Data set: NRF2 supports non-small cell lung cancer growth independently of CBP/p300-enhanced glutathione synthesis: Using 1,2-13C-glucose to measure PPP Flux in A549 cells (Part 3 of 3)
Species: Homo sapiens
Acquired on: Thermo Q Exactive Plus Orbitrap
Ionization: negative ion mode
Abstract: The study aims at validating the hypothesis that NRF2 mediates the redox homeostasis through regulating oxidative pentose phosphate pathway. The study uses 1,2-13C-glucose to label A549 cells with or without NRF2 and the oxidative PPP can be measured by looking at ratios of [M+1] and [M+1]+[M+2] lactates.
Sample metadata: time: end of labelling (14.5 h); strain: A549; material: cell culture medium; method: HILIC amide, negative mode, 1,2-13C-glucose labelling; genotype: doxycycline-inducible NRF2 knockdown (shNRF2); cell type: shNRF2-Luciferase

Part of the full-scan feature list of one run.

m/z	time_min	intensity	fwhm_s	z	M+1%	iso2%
198.078	0.42	3.1e5	1	-	-	-
162.066	0.42	2.6e5	1	-	-	-
213.089	0.42	2.5e5	2	-	-	-
225.089	0.42	2.5e5	1	-	-	-
175.062	0.42	2.3e5	1	-	-	-
185.082	0.42	2.2e5	1	-	-	-
161.082	0.42	2.2e5	1	-	-	-
210.078	0.42	2.2e5	1	-	-	-
108.056	0.42	2.1e5	1	-	-	-
177.077	0.42	2.0e5	1	-	-	-
183.067	0.42	2.0e5	2	-	-	-
90.009	0.42	2.0e5	2	-	-	-
212.094	0.42	2.0e5	2	-	-	-
189.078	0.42	1.9e5	1	-	-	-
106.075	0.42	1.8e5	2	-	-	-
121.040	0.42	1.6e5	1	-	-	-
202.073	0.42	1.6e5	1	-	-	-
188.093	0.42	1.6e5	1	-	-	-
190.073	0.42	1.6e5	3	-	-	-
196.062	0.42	1.4e5	1	-	-	-
205.072	0.42	1.4e5	4	-	-	-
135.067	0.42	1.4e5	3	-	-	-
89.013	0.42	1.4e5	2	-	-	-
237.089	0.42	1.4e5	2	-	-	-
158.071	0.42	1.3e5	2	-	-	-
187.062	0.42	1.3e5	2	-	-	-
174.078	0.42	1.3e5	1	-	-	-
232.979	0.42	1.3e5	12	-	-	-
227.105	0.42	1.3e5	3	-	-	-
143.035	0.42	1.2e5	1	-	-	-
211.073	0.42	1.2e5	4	-	-	-
117.020	0.42	1.2e5	2	-	-	-
117.045	0.42	1.1e5	1	-	-	-
392.847	0.43	1.3e5	5	-	-	-
119.016	0.43	8.4e5	7	-	-	-
272.883	0.43	6.1e5	25	-	-	-
248.960	0.43	5.6e5	26	-	-	-
195.905	0.43	5.4e5	25	-	-	-
208.934	0.43	4.6e5	41	-	-	-
248.990	0.43	2.3e5	19	-	-	-
132.922	0.43	1.5e5	16	-	-	-
169.877	0.43	1.3e5	11	-	-	-
248.846	0.45	3.7e5	3	-	-	-
91.029	0.45	1.5e6	4	-	-	-
130.040	0.45	1.1e6	1	-	-	-
131.035	0.45	9.1e5	1	-	-	-
92.024	0.45	7.3e5	1	-	-	-
90.009	0.45	7.0e5	1	-	-	-
171.067	0.45	7.0e5	1	-	-	-
116.024	0.45	6.9e5	1	-	-	-
157.051	0.45	6.7e5	1	-	-	-
118.040	0.45	6.6e5	2	-	-	-
105.045	0.45	5.2e5	2	-	-	-
159.067	0.45	5.1e5	2	-	-	-
134.046	0.45	5.0e5	2	-	-	-
117.020	0.45	4.3e5	1	-	-	-
122.035	0.45	3.7e5	2	-	-	-
134.035	0.45	3.6e5	2	-	-	-
198.078	0.45	3.1e5	1	-	-	-
144.056	0.45	3.1e5	2	-	-	-
96.055	0.45	2.9e5	2	-	-	-
172.062	0.45	2.8e5	2	-	-	-
173.082	0.45	2.5e5	2	-	-	-
225.089	0.45	2.4e5	1	-	-	-
175.062	0.45	2.4e5	1	-	-	-
249.103	0.45	2.3e5	1	-	-	-
155.035	0.45	2.2e5	3	-	-	-
142.040	0.45	2.2e5	1	-	-	-
143.035	0.45	2.2e5	1	-	-	-
184.062	0.45	2.0e5	1	-	-	-
107.024	0.45	2.0e5	2	-	-	-
146.071	0.45	2.0e5	2	-	-	-
210.078	0.45	1.9e5	1	-	-	-
89.013	0.45	1.9e5	1	-	-	-
183.067	0.45	1.7e5	2	-	-	-
196.062	0.45	1.7e5	1	-	-	-
93.008	0.45	1.7e5	1	-	-	-
156.056	0.45	1.6e5	2	-	-	-
149.046	0.45	1.6e5	3	-	-	-
212.094	0.45	1.6e5	2	-	-	-
158.046	0.45	1.5e5	2	-	-	-
120.019	0.45	1.5e5	1	-	-	-
108.019	0.45	1.4e5	2	-	-	-
119.024	0.45	1.4e5	1	-	-	-
169.051	0.45	1.4e5	1	-	-	-
160.051	0.45	1.4e5	1	-	-	-
170.046	0.45	1.3e5	1	-	-	-
107.037	0.45	1.3e5	2	-	-	-
216.089	0.45	1.1e5	2	-	-	-
115.029	0.45	1.1e5	1	-	-	-
135.055	0.45	1.0e5	2	-	-	-
66.009	0.45	3.6e5	1	-	-	-
127.001	0.46	3.5e5	2	-	-	-
104.024	0.46	2.2e5	1	-	-	-
67.029	0.46	1.2e5	1	-	-	-
178.061	0.46	1.1e5	2	-	-	-
249.099	0.47	3.5e5	2	-	-	-
117.928	0.48	1.1e6	2	-	-	-
134.046	0.48	4.7e5	6	-	-	-
248.847	0.50	3.4e5	5	-	-	-
